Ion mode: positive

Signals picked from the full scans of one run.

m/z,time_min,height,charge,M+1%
551.515,17.17,6.2e1,-,-
601.524,17.17,5.3e1,-,-
487.360,17.17,3.5e1,-,-
619.424,17.17,3.3e1,-,-
585.498,17.17,3.0e1,-,-
774.759,17.17,2.4e1,-,-
902.702,17.17,1.7e1,-,-
589.526,17.18,6.7e1,-,-
643.572,17.18,5.8e1,-,-
393.293,17.18,4.5e1,-,-
732.705,17.18,4.3e1,-,-
740.678,17.18,3.3e1,-,-
504.440,17.18,3.0e1,-,-
466.417,17.18,2.8e1,-,-
516.431,17.18,2.3e1,-,-
682.743,17.18,2.0e1,-,-
470.454,17.18,2.0e1,-,-
700.648,17.19,6.0e1,-,-
668.600,17.19,5.5e1,-,-
532.468,17.19,5.5e1,-,-
537.507,17.19,5.2e1,-,-
702.843,17.19,5.1e1,-,-
712.661,17.19,4.7e1,1,45
756.695,17.19,3.5e1,-,-
500.497,17.19,3.3e1,-,-
107.965,17.19,2.5e1,-,-
767.702,17.19,2.1e1,-,-
483.465,17.19,1.5e1,-,-
702.669,17.20,6.8e1,-,-
631.569,17.20,6.8e1,-,-
653.657,17.20,3.7e1,-,-
754.682,17.20,3.0e1,-,-
617.562,17.21,6.9e1,-,-
441.291,17.21,5.7e1,-,-
482.449,17.21,4.7e1,-,-
598.510,17.21,4.2e1,-,-
726.661,17.21,4.1e1,-,-
511.493,17.21,3.5e1,-,-
560.502,17.22,6.8e1,-,-
615.542,17.22,5.3e1,-,-
716.690,17.22,5.0e1,-,-
157.082,17.22,4.8e1,-,-
722.701,17.22,4.1e1,-,-
528.533,17.22,3.2e1,-,-
478.429,17.22,2.7e1,-,-
583.457,17.22,2.1e1,-,-
637.629,17.23,5.4e1,-,-
679.657,17.23,5.0e1,-,-
469.916,17.23,4.7e1,-,-
687.643,17.23,4.3e1,-,-
186.149,17.23,2.0e1,-,-
663.643,17.23,6.9e1,-,-
563.515,17.23,5.7e1,-,-
589.536,17.23,5.7e1,-,-
798.744,17.23,2.2e1,-,-
470.466,17.23,1.8e1,-,-
707.463,17.23,1.8e1,-,-
688.037,17.23,1.1e1,-,-
665.651,17.24,6.6e1,-,-
617.554,17.24,6.2e1,-,-
413.257,17.24,6.2e1,-,-
698.638,17.24,5.4e1,-,-
575.512,17.24,5.4e1,-,-
671.612,17.24,4.9e1,-,-
146.979,17.24,4.0e1,-,-
480.433,17.24,3.1e1,-,-
485.473,17.24,1.6e1,-,-
547.480,17.25,4.7e1,-,-
711.500,17.25,1.8e1,-,-
597.597,17.26,6.0e1,-,-
583.581,17.26,6.0e1,-,-
531.369,17.26,3.7e1,-,-
682.612,17.27,6.7e1,-,-
684.622,17.27,5.8e1,-,-
573.498,17.27,4.5e1,-,-
570.568,17.27,4.5e1,-,-
1348.851,17.27,3.6e1,-,-
129.986,17.27,3.6e1,-,-
619.439,17.27,3.3e1,-,-
355.270,17.27,2.8e1,-,-
341.260,17.27,2.6e1,-,-
537.904,17.27,2.5e1,-,-
543.455,17.27,2.4e1,-,-
551.515,17.28,5.7e1,-,-
561.504,17.28,5.3e1,-,-
777.520,17.28,5.1e1,1,48
531.386,17.28,4.8e1,-,-
724.655,17.28,2.9e1,-,-
515.873,17.28,1.7e1,-,-
689.656,17.28,5.4e1,-,-
587.515,17.28,5.0e1,-,-
1083.765,17.28,3.9e1,1,90
715.681,17.28,3.5e1,-,-
747.499,17.29,6.6e1,-,-
677.660,17.29,5.8e1,-,-
399.310,17.29,4.8e1,-,-
559.474,17.29,4.4e1,-,-
558.489,17.29,4.1e1,-,-
447.894,17.29,3.2e1,-,-
598.499,17.29,3.2e1,-,-
